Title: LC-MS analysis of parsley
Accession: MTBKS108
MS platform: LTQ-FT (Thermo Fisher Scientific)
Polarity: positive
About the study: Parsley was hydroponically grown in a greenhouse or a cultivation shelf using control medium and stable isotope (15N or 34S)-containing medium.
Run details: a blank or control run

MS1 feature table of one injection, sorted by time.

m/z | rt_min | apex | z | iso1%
736.6945 | 62.83 | 4.6e3 | - | -
480.4565 | 62.83 | 4.5e3 | - | -
526.2094 | 62.86 | 6.1e3 | - | -
650.0204 | 62.86 | 6.0e3 | - | -
249.2060 | 62.94 | 8.0e3 | - | -
526.1950 | 62.94 | 7.4e3 | - | -
690.6175 | 62.98 | 5.0e3 | - | -
736.6564 | 63.05 | 5.8e3 | - | -
526.1858 | 63.09 | 6.5e3 | - | -
1381.1820 | 63.09 | 5.1e3 | - | -
376.2875 | 63.09 | 4.8e3 | 1 | 19
441.9997 | 63.13 | 4.2e3 | 3 | 41
526.2185 | 63.16 | 5.4e3 | - | -
334.1856 | 63.20 | 4.2e3 | - | -
480.4499 | 63.24 | 4.5e3 | - | -
736.6812 | 63.24 | 4.5e3 | - | -
249.2060 | 63.27 | 9.1e3 | 1 | 18
581.5632 | 63.27 | 7.1e3 | - | -
649.9795 | 63.27 | 6.3e3 | - | -
526.1773 | 63.27 | 6.3e3 | - | -
581.5943 | 63.35 | 7.5e3 | - | -
526.2068 | 63.35 | 6.3e3 | - | -
650.0154 | 63.35 | 6.3e3 | - | -
613.9048 | 63.35 | 5.3e3 | - | -
526.1921 | 63.46 | 7.2e3 | - | -
376.2327 | 63.46 | 5.2e3 | - | -
341.2505 | 63.50 | 4.5e3 | - | -
480.4354 | 63.54 | 4.7e3 | - | -
287.2214 | 63.54 | 4.2e3 | - | -
736.6611 | 63.57 | 4.8e3 | - | -
1381.1584 | 63.61 | 5.1e3 | - | -
581.5831 | 63.65 | 8.3e3 | - | -
526.1993 | 63.65 | 7.5e3 | - | -
613.8960 | 63.65 | 5.7e3 | - | -
1381.2007 | 63.65 | 5.6e3 | - | -
480.4443 | 63.65 | 5.3e3 | - | -
334.1858 | 63.65 | 4.3e3 | - | -
552.5061 | 63.65 | 4.1e3 | - | -
341.2504 | 63.72 | 4.3e3 | 1 | 25
343.2661 | 63.76 | 6.1e3 | - | -
581.5604 | 63.91 | 7.3e3 | - | -
649.9770 | 63.91 | 6.5e3 | - | -
1104.9421 | 63.91 | 4.1e3 | - | -
318.1909 | 64.03 | 4.3e3 | - | -
287.2216 | 64.03 | 4.2e3 | - | -
526.1697 | 64.06 | 6.3e3 | - | -
649.9650 | 64.06 | 5.7e3 | - | -
581.5721 | 64.14 | 7.4e3 | - | -
649.9941 | 64.14 | 6.8e3 | - | -
526.1889 | 64.21 | 6.7e3 | - | -
581.5569 | 64.25 | 7.5e3 | - | -
343.2661 | 64.29 | 6.9e3 | - | -
736.6272 | 64.29 | 5.3e3 | - | -
649.9498 | 64.32 | 4.2e3 | - | -
526.1531 | 64.32 | 4.1e3 | - | -
690.5884 | 64.40 | 4.6e3 | - | -
1104.9216 | 64.40 | 4.3e3 | - | -
249.2059 | 64.44 | 9.6e3 | - | -
526.1648 | 64.47 | 7.3e3 | - | -
526.1732 | 64.55 | 4.8e3 | - | -
581.5671 | 64.62 | 7.9e3 | - | -
649.9827 | 64.62 | 6.8e3 | - | -
736.6440 | 64.66 | 5.4e3 | - | -
552.4900 | 64.66 | 4.4e3 | - | -
613.8616 | 64.70 | 4.8e3 | - | -
581.5799 | 64.73 | 7.0e3 | - | -
526.1924 | 64.73 | 6.9e3 | - | -
649.9986 | 64.73 | 6.3e3 | - | -
480.4362 | 64.73 | 5.1e3 | - | -
736.6631 | 64.73 | 4.5e3 | - | -
613.8887 | 64.77 | 4.9e3 | - | -
480.4272 | 64.81 | 4.6e3 | - | -
327.2712 | 64.81 | 4.1e3 | - | -
526.1785 | 64.88 | 6.2e3 | - | -
613.8726 | 64.88 | 5.1e3 | - | -
249.2059 | 64.92 | 8.6e3 | - | -
690.6040 | 64.92 | 4.2e3 | - | -
581.5539 | 64.96 | 7.5e3 | - | -
526.1679 | 64.96 | 6.1e3 | - | -
649.9682 | 64.96 | 6.0e3 | - | -
736.6274 | 64.96 | 4.5e3 | - | -
324.2069 | 65.03 | 8.5e3 | 1 | 26
581.5624 | 65.03 | 6.9e3 | - | -
392.2874 | 65.07 | 6.3e3 | - | -
341.2505 | 65.11 | 5.0e3 | - | -
327.2712 | 65.11 | 4.3e3 | - | -
581.5791 | 65.18 | 7.5e3 | - | -
526.1887 | 65.18 | 6.3e3 | - | -
650.0009 | 65.18 | 6.1e3 | - | -
736.6563 | 65.18 | 4.9e3 | - | -
1104.9702 | 65.18 | 4.8e3 | - | -
690.6159 | 65.18 | 4.2e3 | - | -
249.2060 | 65.22 | 9.2e3 | - | -
613.8844 | 65.22 | 4.9e3 | - | -
581.5480 | 65.26 | 5.2e3 | - | -
526.1657 | 65.26 | 4.8e3 | - | -
526.1758 | 65.26 | 4.3e3 | - | -
376.2875 | 65.33 | 7.7e3 | - | -
581.5891 | 65.40 | 8.2e3 | - | -
526.2017 | 65.40 | 7.1e3 | - | -
